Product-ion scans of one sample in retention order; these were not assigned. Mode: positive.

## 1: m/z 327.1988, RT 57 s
mass/charge  abundance
89.061       85
90.069       4
133.085      100
151.095      15
159.097      8
161.130      4
177.115      38
214.163      5
221.132      14
239.144      5
283.081      6
284.935      5
311.917      4
313.170      12
327.196      75

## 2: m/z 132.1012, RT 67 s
mass/charge  abundance
58.061       100
59.068       92
60.077       50
73.023       55
74.054       3
77.033       10
79.051       12
80.042       3
91.051       8
104.959      6
105.028      4
105.063      6
106.889      5
107.042      9
119.030      8

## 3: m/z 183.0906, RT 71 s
mass/charge  abundance
51.937       27
55.052       45
58.062       7
69.036       14
77.037       15
84.080       60
91.052       15
95.084       10
99.025       30
114.048      4
115.052      100
116.058      5
117.057      10
122.095      42
128.059      57
132.051      4
140.043      17
141.054      17
151.048      28
154.067      9
155.056      21
167.059      36
181.073      16
183.088      50

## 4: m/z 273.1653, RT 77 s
mass/charge  abundance
70.067       2
144.103      7
150.098      9
171.113      8
172.989      2
173.129      8
187.062      12
190.068      7
190.092      11
192.124      5
216.147      2
226.971      6
227.080      10
228.060      4
233.095      6
237.135      5
248.143      8
273.164      100

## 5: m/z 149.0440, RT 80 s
mass/charge  abundance
55.936       10
56.059       11
65.041       17
67.053       10
73.048       6
80.047       44
82.076       7
93.069       29
96.049       21
102.943      20
105.072      25
106.067      31
107.052      12
110.094      15
110.947      5
120.952      8
133.013      100
134.009      15
135.017      8
149.045      64

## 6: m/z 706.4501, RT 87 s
mass/charge  abundance
212.626      2
706.455      100

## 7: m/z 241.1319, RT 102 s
mass/charge  abundance
58.066       37
99.046       56
103.054      31
146.121      32
168.072      22
170.042      10
172.954      100
173.959      28
195.101      29
197.120      78
200.108      89
200.979      41
223.128      60

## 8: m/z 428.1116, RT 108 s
mass/charge  abundance
78.890       4
86.096       95
90.052       5
158.969      11
172.952      4
238.155      11
239.152      5
275.156      5
285.991      4
293.172      12
295.951      4
388.066      6
411.239      29
412.235      14
428.112      100

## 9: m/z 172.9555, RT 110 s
mass/charge  abundance
108.988      2
110.982      2
115.052      2
117.057      1
119.088      1
128.989      1
144.961      15
145.931      1
146.956      20
147.084      1
147.962      1
172.957      100

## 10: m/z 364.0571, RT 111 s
mass/charge  abundance
60.052       48
74.060       55
80.046       25
81.031       46
126.086      19
129.007      7
135.119      28
141.017      31
171.044      43
173.041      26
176.945      13
185.043      31
187.042      26
195.059      80
216.977      28
223.059      17
226.149      36
230.055      17
237.110      26
256.005      20
269.098      22
276.177      15
281.118      11
282.982      21
303.212      12
310.164      22
310.999      23
319.094      10
337.055      54
338.047      37
339.049      77
340.044      19
346.103      13
347.256      12
349.188      29
364.056      100

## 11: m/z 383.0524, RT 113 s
mass/charge  abundance
55.014       10
79.008       26
79.053       16
111.044      24
118.084      26
119.084      25
125.060      27
135.053      100
149.092      22
153.051      56
153.078      4
173.134      10
174.091      26
178.036      23
191.080      30
193.097      18
204.123      35
214.980      32

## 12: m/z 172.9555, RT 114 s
mass/charge  abundance
108.977      8
110.976      33
128.073      7
144.956      100
145.966      11
146.955      77
152.928      11

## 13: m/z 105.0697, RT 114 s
mass/charge  abundance
51.021       9
65.035       4
74.012       4
77.035       55
79.050       19
80.056       3
102.945      4
103.051      7
105.066      100

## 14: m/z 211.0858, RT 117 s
mass/charge  abundance
57.067       35
69.068       9
71.049       18
83.062       8
95.087       13
97.024       12
100.110      8
111.040      7
115.053      5
135.076      7
167.069      8
169.072      26
182.104      5
193.072      56
194.075      17
211.083      100

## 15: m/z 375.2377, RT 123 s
mass/charge  abundance
58.056       8
69.026       3
83.076       8
125.094      13
126.080      21
153.090      15
154.092      4
177.126      100
178.131      13
190.934      4
195.141      6
223.132      13
263.160      40
264.152      14
265.145      4
291.155      6
348.211      11
375.238      5

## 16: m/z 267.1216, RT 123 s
mass/charge  abundance
71.039       27
83.038       38
85.015       17
101.047      31
107.038      100
108.037      9
116.978      22
121.056      26
122.055      24
148.055      14
149.045      11
159.067      41
161.043      6
161.070      38
176.097      9
181.055      17
198.105      4
249.165      20
252.085      17
258.905      32

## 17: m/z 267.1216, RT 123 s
mass/charge  abundance
55.047       4
57.061       19
69.023       18
70.052       8
71.040       27
83.041       36
84.080       9
93.058       4
95.075       8
105.061      4
107.039      100
108.043      12
109.089      3
116.983      3
119.047      5
121.052      10
129.046      4
159.066      8
160.075      6
161.065      4
168.929      12
185.019      6
210.218      4
222.135      4
236.089      5

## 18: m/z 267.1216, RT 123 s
mass/charge  abundance
57.059       3
70.053       9
71.037       6
79.047       18
80.076       5
83.041       4
87.015       6
91.043       6
101.010      7
107.038      100
116.984      5
118.057      5
121.052      15
184.050      5
185.060      4
217.087      5
235.049      5
239.105      3

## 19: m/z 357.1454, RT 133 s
mass/charge  abundance
58.082       66
73.070       50
153.079      20
228.290      19
247.172      20
259.011      100

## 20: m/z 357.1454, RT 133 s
mass/charge  abundance
172.977      100
174.972      22
216.146      24
283.012      38

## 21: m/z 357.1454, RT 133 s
mass/charge  abundance
74.067       62
134.131      75
172.981      100
174.974      32
174.996      33
175.977      65
199.105      5
215.009      23
215.087      29

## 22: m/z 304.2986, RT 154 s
mass/charge  abundance
58.069       61
71.089       7
85.103       18
89.063       9
91.059       100
92.059       19
123.116      3
133.066      4
176.154      4
207.173      3
212.241      67
213.245      13
214.247      5

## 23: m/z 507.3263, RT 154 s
mass/charge  abundance
69.041       81
71.089       25
81.080       28
84.017       47
85.101       39
89.067       37
95.051       57
95.089       60
97.105       39
98.038       21
111.047      6
113.063      39
115.075      58
127.035      17
141.057      67
156.074      83
171.072      27
177.137      52
183.102      66
186.089      22
200.106      38
230.117      19
238.220      28
243.127      100
244.134      21
283.212      16
349.158      26
381.192      27
421.215      17
435.217      13
504.507      11

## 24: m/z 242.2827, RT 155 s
mass/charge  abundance
57.074       100
58.075       4
71.090       53
72.091       16
83.092       4
85.104       41
86.110       5
99.120       8
127.149      9
185.869      6

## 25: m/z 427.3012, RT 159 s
mass/charge  abundance
163.105      1
165.091      1
175.113      1
214.028      2
427.303      100

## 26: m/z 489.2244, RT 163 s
mass/charge  abundance
57.028       13
58.034       13
71.046       8
75.043       15
81.030       7
101.057      10
105.069      100
106.068      4
119.046      11
129.054      10
131.065      16
132.072      4
137.054      3
144.089      13
149.076      15
199.100      5
207.117      4
212.103      4
229.079      7
242.284      4
249.119      10
251.159      7
269.279      7
325.056      5
341.305      8
342.311      7
362.124      8

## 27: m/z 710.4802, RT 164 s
mass/charge  abundance
67.055       15
99.080       30
120.967      9
122.107      16
125.093      16
149.094      13
151.075      19
165.132      21
175.106      7
183.059      8
183.102      13
183.130      16
187.148      7
191.142      8
207.135      10
209.154      12
239.195      10
240.169      7
251.165      100
252.173      26
271.203      9
291.213      9
293.200      14
303.188      13
317.208      9
319.224      9
335.218      9
336.230      14
345.236      7
448.326      7
469.336      12
598.352      14
599.341      7
644.420      10
657.318      11
683.389      8

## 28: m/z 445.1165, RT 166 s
mass/charge  abundance
69.070       30
73.049       100
74.049       39
86.093       5
135.073      7
146.104      10
147.065      74
148.063      22
149.099      9
163.146      15
207.029      27
267.003      10
283.052      27
302.280      6
320.160      11
351.171      9
376.158      15
399.223      11
415.214      13

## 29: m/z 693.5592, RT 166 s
mass/charge  abundance
106.074      1
111.081      2
130.161      1
153.103      1
259.168      1
367.214      1
491.330      1
568.246      1
572.248      1
677.459      1
679.293      1
693.566      100

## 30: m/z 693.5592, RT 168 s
mass/charge  abundance
248.991      1
506.296      1
511.291      1
518.211      1
691.261      1
693.564      100

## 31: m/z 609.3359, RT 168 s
mass/charge  abundance
133.088      2
266.180      6
295.206      1
327.331      5
395.246      1
522.074      2
537.527      3
565.575      13
566.566      16
567.582      4
577.306      10
591.329      1
592.365      3
593.316      2
606.043      1
609.336      100

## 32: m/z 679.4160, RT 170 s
mass/charge  abundance
86.096       21
105.071      49
277.172      19
278.290      7
295.186      7
319.219      42
335.216      11
376.306      7
385.253      11
397.313      6
403.217      9
415.360      14
423.246      21
513.404      10
515.292      17
543.323      7
553.414      3
595.595      21
625.289      11
645.344      32
663.344      54
664.348      21
665.371      5
679.415      100

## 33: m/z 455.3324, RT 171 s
mass/charge  abundance
455.336      100

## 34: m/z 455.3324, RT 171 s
mass/charge  abundance
455.337      100

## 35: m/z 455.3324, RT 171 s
mass/charge  abundance
207.012      100
455.329      51

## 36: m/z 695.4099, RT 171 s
mass/charge  abundance
378.184      13
637.330      4
652.459      7
680.865      2
695.414      100

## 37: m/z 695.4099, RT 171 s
mass/charge  abundance
58.035       8
81.027       17
86.096       12
133.089      9
282.273      5
311.290      3
432.827      12
477.393      4
521.387      5
533.378      6
545.374      4
579.389      4
647.448      5
668.416      4
679.575      2
695.411      100

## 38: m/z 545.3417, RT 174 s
mass/charge  abundance
125.013      2
130.160      11
309.148      5
331.278      7
375.261      2
404.275      1
417.289      1
427.286      4
529.424      1
530.378      6
542.101      1
542.650      1
545.344      100

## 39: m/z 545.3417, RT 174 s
mass/charge  abundance
119.082      1
136.121      4
149.131      3
264.113      3
291.979      5
351.282      1
391.228      1
443.410      3
461.213      2
461.461      2
490.159      4
501.355      1
502.185      5
502.331      3
545.340      100

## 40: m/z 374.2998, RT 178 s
mass/charge  abundance
192.105      29
332.071      7
335.216      8
374.302      100

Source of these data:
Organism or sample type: Antarctic bacteria
Acquired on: Agilent QTOF
Sample: treatment: sodium nitroprusside (SNP)
Study: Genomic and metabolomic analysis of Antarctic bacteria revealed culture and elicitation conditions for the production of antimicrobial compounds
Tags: Metabolome, Antarctic, Bacteria
MassIVE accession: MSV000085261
